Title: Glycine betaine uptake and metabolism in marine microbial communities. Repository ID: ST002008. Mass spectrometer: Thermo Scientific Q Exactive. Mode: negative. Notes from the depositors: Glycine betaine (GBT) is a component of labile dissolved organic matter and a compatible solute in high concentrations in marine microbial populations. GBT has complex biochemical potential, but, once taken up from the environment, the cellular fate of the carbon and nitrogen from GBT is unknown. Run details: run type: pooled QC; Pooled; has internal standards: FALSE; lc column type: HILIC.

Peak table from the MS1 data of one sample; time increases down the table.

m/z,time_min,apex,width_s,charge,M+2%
222.9148,11.43,3.9e5,69,-,-
227.9157,11.43,1.3e5,17,-,-
171.1384,11.45,1.4e5,10,-,-
191.0561,11.45,1.1e5,6,-,-
206.9372,11.45,1.1e5,9,-,-
312.9020,11.46,1.7e5,27,-,-
89.0233,11.46,7.9e4,6,-,-
256.9113,11.48,1.7e5,29,-,-
253.9029,11.48,1.2e5,13,-,-
228.0226,11.49,1.7e5,18,-,-
166.9568,11.49,1.1e5,8,-,-
180.9575,11.51,4.8e5,50,-,-
61.0359,11.51,3.0e5,96,-,-
348.8702,11.51,1.2e5,15,-,-
171.0670,11.52,3.7e5,15,-,-
198.0782,11.52,1.6e5,29,-,-
129.0548,11.52,1.4e5,44,-,-
92.0243,11.54,3.5e5,10,-,-
97.0396,11.54,9.8e4,11,-,-
114.0186,11.55,1.5e5,7,-,-
190.9182,11.57,1.2e5,18,-,-
164.0346,11.57,8.3e4,7,-,-
247.9121,11.58,2.0e5,21,-,-
102.0549,11.58,1.3e5,5,-,-
210.0783,11.58,1.0e5,7,-,-
60.9734,11.60,1.6e5,4,-,-
75.9935,11.60,1.6e5,30,-,-
284.2681,11.60,1.1e5,19,-,-
147.0290,11.60,1.1e5,9,-,-
159.0668,11.61,3.0e5,10,-,-
74.0235,11.61,1.8e5,15,-,-
60.9738,11.61,1.4e5,9,-,-
171.1384,11.61,1.4e5,7,-,-
146.0716,11.61,1.3e5,12,-,-
138.0188,11.61,8.6e4,8,-,-
171.0058,11.63,4.5e5,13,-,-
124.0506,11.63,2.1e5,8,-,-
173.0826,11.63,1.3e5,18,-,-
192.9880,11.63,1.3e5,8,-,-
137.0347,11.63,1.2e5,13,-,-
318.0964,11.65,4.8e5,11,-,-
61.0062,11.65,2.6e5,4,-,-
256.8907,11.65,1.8e5,61,-,-
144.0559,11.65,1.6e5,12,-,-
236.9148,11.65,1.2e5,6,-,-
314.8816,11.66,1.3e5,12,-,-
244.9037,11.68,1.8e5,22,-,-
238.9487,11.68,1.6e5,42,-,-
256.0960,11.68,1.5e5,10,-,-
206.9522,11.68,1.0e5,22,-,-
328.8795,11.68,9.8e4,6,-,-
150.0665,11.71,3.0e5,5,-,-
249.9703,11.71,1.5e5,61,-,-
145.0610,11.72,4.4e5,12,-,-
280.9058,11.76,2.4e5,50,-,-
228.0216,11.76,1.4e5,10,-,-
272.9245,11.76,1.3e5,16,-,-
60.9669,11.77,3.2e5,8,-,-
280.1042,11.77,2.0e5,12,-,-
198.9556,11.77,9.5e4,11,-,-
175.0613,11.82,3.4e5,10,-,-
111.0554,11.82,3.3e5,8,-,-
90.0086,11.82,2.5e5,16,-,-
95.0240,11.82,2.5e5,22,-,-
60.9572,11.82,2.4e5,12,-,-
99.0189,11.82,2.1e5,10,-,-
108.0192,11.82,1.9e5,16,-,-
171.1384,11.84,1.1e5,6,-,-
211.0374,11.85,3.8e5,12,-,-
187.0618,11.85,1.5e5,6,-,-
61.0368,11.85,1.2e5,8,-,-
331.1152,11.87,3.9e5,8,-,-
416.1456,11.87,3.6e5,8,-,-
389.1265,11.87,2.3e5,8,-,-
375.1192,11.87,1.5e5,10,-,-
237.1247,11.87,1.4e5,18,-,-
146.0239,11.87,9.5e4,8,-,-
375.1318,11.88,3.3e5,16,-,-
355.1541,11.88,1.1e5,5,-,-
341.1096,11.90,3.7e5,12,-,-
352.1465,11.91,5.2e5,12,-,-
173.0455,11.91,1.2e5,8,-,-
348.8703,11.91,1.1e5,5,-,-
78.9176,11.91,9.2e4,19,-,-
256.2365,11.93,1.5e5,11,-,-
61.0038,11.95,6.2e5,6,-,-
226.0543,11.96,2.4e5,62,-,-
125.8990,11.96,1.4e5,61,-,-
145.0510,11.98,5.5e5,6,-,-
172.9762,11.98,2.1e5,67,-,-
228.0208,11.99,1.6e5,8,-,-
238.9487,11.99,1.4e5,21,-,-
60.9565,12.01,3.4e5,38,-,-
373.0233,12.01,1.8e5,9,-,-
138.0188,12.01,1.2e5,12,-,-
352.0450,12.02,2.0e5,18,-,-
85.0284,12.02,1.2e5,36,-,-
228.0180,12.04,2.2e5,78,-,-
171.1386,12.04,1.0e5,9,-,-
105.0447,12.07,6.8e5,4,-,-
